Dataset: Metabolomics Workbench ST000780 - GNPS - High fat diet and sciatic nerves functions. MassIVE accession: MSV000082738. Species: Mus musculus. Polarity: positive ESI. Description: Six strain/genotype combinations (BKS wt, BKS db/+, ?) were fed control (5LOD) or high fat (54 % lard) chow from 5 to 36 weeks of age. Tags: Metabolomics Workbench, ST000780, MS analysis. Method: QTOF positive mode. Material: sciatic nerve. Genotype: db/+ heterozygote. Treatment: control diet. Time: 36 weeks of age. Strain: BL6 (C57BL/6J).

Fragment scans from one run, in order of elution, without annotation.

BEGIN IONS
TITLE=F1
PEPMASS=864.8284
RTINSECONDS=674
549.4896 8
563.5386 17
565.5532 50
577.5173 11
579.5344 5
591.5701 78
593.5820 27
619.5988 11
847.8074 16
864.8237 100
END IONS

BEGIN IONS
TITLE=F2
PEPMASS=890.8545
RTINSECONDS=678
563.5324 8
575.5013 23
577.5160 5
591.5659 100
593.5829 63
603.5347 12
617.5832 53
619.6010 56
803.5413 5
873.8268 19
END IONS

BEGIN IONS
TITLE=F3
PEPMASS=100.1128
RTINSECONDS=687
53.0407 3
55.0573 100
83.0877 71
100.1140 52
END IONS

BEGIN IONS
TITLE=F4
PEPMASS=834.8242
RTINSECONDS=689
505.4952 3
519.5145 3
533.5243 3
535.5433 40
561.5587 54
563.5109 3
563.5733 29
589.5880 4
747.4874 8
834.8207 100
END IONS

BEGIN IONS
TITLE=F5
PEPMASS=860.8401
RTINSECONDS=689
517.4965 2
533.5273 8
561.5585 44
563.5729 11
575.5692 2
587.5737 8
589.5885 42
675.6255 12
843.8104 3
860.8372 100
END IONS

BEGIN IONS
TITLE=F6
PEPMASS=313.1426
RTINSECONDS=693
59.0621 13
91.0550 94
105.0310 17
149.0229 100
187.0340 15
205.0855 30
269.0311 33
284.0970 14
296.1939 12
313.1444 34
END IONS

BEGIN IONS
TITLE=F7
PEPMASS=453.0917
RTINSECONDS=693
217.0188 32
258.2475 2
259.0656 100
259.1025 1
371.1632 1
392.9725 1
453.0930 28
END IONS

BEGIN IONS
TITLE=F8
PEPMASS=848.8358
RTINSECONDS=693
533.5275 12
549.4874 73
549.5595 35
551.5005 16
575.5022 100
575.5738 42
577.5149 73
577.5894 54
589.5926 9
663.6169 10
END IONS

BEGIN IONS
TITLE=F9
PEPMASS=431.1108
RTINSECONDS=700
116.9680 18
134.9792 3
152.9890 1
195.0361 73
237.0829 100
431.1106 8
END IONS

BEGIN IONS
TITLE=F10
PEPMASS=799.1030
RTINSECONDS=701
217.0177 61
393.0337 3
411.0455 100
587.0640 5
605.0709 33
799.0999 19
END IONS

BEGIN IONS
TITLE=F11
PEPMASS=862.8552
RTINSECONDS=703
519.5101 3
533.5268 15
535.5437 3
547.5426 4
561.5538 2
563.5725 19
575.5710 3
589.5889 23
591.6046 48
862.8503 100
END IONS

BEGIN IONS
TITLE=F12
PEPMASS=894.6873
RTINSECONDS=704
146.9812 1
565.5533 1
593.5837 2
621.6202 3
689.6382 2
709.6137 1
711.6218 5
809.6511 1
835.6141 10
894.6866 100
END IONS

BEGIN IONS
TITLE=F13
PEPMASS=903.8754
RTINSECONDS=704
59.0628 4
265.2531 2
602.5208 2
603.5297 44
604.5359 100
606.5524 4
630.5551 2
718.6797 3
845.6757 7
886.7890 3
END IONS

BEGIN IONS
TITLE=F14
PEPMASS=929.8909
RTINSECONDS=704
59.0627 6
184.0738 6
602.5291 5
619.6121 2
630.5519 7
632.5664 4
864.6046 3
871.6962 6
912.7955 3
929.8920 100
END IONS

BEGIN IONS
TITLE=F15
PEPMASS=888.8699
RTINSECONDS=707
533.5271 9
561.5585 8
589.5184 4
589.5901 40
591.6042 3
603.6058 3
617.6207 45
703.6567 11
871.8428 5
888.8697 100
END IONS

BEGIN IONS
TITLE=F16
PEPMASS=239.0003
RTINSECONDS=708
80.9479 5
105.0335 17
116.9684 52
117.9719 18
118.9749 6
163.0749 30
180.9806 8
196.0412 18
197.0425 47
238.9997 100
END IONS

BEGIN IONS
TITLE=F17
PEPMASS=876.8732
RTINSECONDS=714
533.5287 14
547.5428 8
575.5033 6
576.5070 7
577.5172 100
577.5876 14
603.5330 56
603.6026 7
605.6204 49
691.6486 22
END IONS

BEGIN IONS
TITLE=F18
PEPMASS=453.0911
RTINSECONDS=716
217.0177 34
259.0648 100
371.1667 1
453.0929 31
END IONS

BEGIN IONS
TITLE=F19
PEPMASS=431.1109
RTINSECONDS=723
116.9682 19
134.9789 3
152.9892 1
195.0362 71
237.0830 100
431.1135 8
END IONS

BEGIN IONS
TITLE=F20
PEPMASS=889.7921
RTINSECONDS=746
59.0631 7
589.5289 1
590.5201 3
604.5340 1
605.5422 1
704.6594 13
742.4773 1
829.5264 1
853.5676 2
889.7922 100
END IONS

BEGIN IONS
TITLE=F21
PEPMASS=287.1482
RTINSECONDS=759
59.0629 27
104.9932 28
106.9671 27
113.0602 79
116.9685 100
193.0036 32
252.2008 40
270.2172 40
270.2775 47
287.1457 69
END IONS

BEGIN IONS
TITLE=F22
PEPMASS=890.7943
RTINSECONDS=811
59.0630 5
591.5330 5
603.5457 2
617.5543 2
689.6433 2
705.5988 1
705.6573 8
803.5479 30
854.5645 4
890.7966 100
END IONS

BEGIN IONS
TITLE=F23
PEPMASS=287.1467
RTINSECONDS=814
59.0630 37
104.9929 24
113.0600 68
116.9679 100
146.9113 29
194.9980 39
227.0464 27
252.2041 44
270.2152 48
270.2775 63
END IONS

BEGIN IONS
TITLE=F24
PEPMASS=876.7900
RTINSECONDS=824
575.5014 3
576.5032 3
577.5161 52
603.5314 30
605.5469 3
689.6404 5
690.6467 8
691.6484 44
859.7680 2
876.7963 100
END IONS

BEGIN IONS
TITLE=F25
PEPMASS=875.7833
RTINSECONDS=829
575.5018 5
576.5062 10
577.5159 2
578.5217 3
602.5209 4
603.5311 2
604.5350 4
689.6410 9
690.6450 100
875.7824 34
END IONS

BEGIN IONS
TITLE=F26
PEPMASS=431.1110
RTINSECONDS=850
116.9683 17
134.9788 3
152.9883 1
195.0363 73
237.0833 100
431.1116 9
END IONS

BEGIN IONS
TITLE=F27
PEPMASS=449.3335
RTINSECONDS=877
59.0630 100
195.0364 34
197.0419 10
239.0018 17
255.0948 11
272.9772 11
293.0085 8
361.0333 9
368.3433 10
449.3386 91
END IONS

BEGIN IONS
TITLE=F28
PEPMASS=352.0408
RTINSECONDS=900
146.8727 17
148.8892 22
195.0350 6
232.9196 4
232.9827 100
250.9940 11
292.0187 9
293.0032 72
311.0131 7
352.0422 15
END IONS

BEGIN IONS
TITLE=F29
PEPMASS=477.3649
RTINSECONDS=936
59.0626 52
195.0365 53
217.0161 28
269.0361 22
283.2223 29
345.0950 22
416.9785 23
417.0534 46
460.2806 23
477.3698 100
END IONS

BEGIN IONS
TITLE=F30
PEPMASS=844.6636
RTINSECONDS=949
184.0732 12
659.5959 16
841.9689 1
844.6753 100
END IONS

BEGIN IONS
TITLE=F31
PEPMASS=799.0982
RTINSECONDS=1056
217.0179 61
393.0365 3
411.0460 100
587.0576 5
605.0725 31
781.0790 1
799.1013 18
END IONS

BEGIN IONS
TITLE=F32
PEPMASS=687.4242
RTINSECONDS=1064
133.0863 5
177.1130 4
221.1374 3
393.0329 2
432.0823 2
479.0354 2
609.0306 3
678.9016 3
678.9193 10
687.4286 100
END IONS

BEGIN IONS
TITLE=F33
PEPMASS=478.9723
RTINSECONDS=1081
89.0618 26
133.0858 42
177.1133 26
192.8784 26
252.9356 29
314.9850 27
358.9589 71
374.9831 22
473.2988 54
478.9739 100
END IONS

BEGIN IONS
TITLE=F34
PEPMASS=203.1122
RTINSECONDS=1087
82.9987 100
101.0096 95
111.0054 23
125.0719 15
143.0210 36
143.0552 70
161.0650 11
167.0812 18
185.0894 12
203.1107 21
END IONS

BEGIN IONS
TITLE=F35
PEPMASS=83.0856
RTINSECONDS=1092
55.0584 100
83.0842 34
END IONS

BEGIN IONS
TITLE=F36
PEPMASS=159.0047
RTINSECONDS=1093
54.9882 14
56.9683 4
71.9537 11
72.0499 1
98.9762 100
99.9802 1
100.1134 1
116.9863 1
END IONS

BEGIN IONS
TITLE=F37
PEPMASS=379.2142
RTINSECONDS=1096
154.9339 11
172.9451 7
196.9429 13
214.9538 100
256.9649 29
257.0010 11
258.9610 49
275.0107 10
298.9502 8
319.0027 7
END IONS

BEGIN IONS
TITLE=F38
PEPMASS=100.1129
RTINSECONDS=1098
53.0419 4
55.0572 100
83.0872 74
100.1135 52
END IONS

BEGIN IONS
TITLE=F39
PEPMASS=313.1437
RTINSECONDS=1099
59.0621 7
91.0558 66
98.9756 3
118.0857 8
119.0912 10
149.0234 100
205.0880 23
234.8824 7
271.9395 6
296.2214 5
END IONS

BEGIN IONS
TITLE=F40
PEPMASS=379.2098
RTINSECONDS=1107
154.9327 9
172.9434 7
196.9443 10
214.9533 100
216.9497 6
232.9644 5
256.9640 25
256.9991 14
258.9628 36
319.0003 8
END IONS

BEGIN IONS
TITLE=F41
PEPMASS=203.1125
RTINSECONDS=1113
82.9989 100
101.0090 88
111.0043 16
119.0219 10
143.0198 30
143.0351 10
143.0549 61
161.0662 13
167.0813 12
185.0900 9
END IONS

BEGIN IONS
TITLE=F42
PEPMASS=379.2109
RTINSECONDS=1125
149.0228 6
154.9323 10
172.9431 6
196.9438 12
214.9536 100
256.9644 29
257.0003 13
258.9622 37
275.0119 7
319.0015 8
END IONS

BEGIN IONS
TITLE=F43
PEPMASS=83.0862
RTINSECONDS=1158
53.0404 6
55.0566 100
55.0852 3
56.0520 3
83.0878 56
END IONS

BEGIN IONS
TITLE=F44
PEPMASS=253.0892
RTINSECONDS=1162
59.0630 40
88.9377 2
114.9529 2
116.9683 65
134.9791 5
152.9887 2
195.0359 100
253.0890 11
END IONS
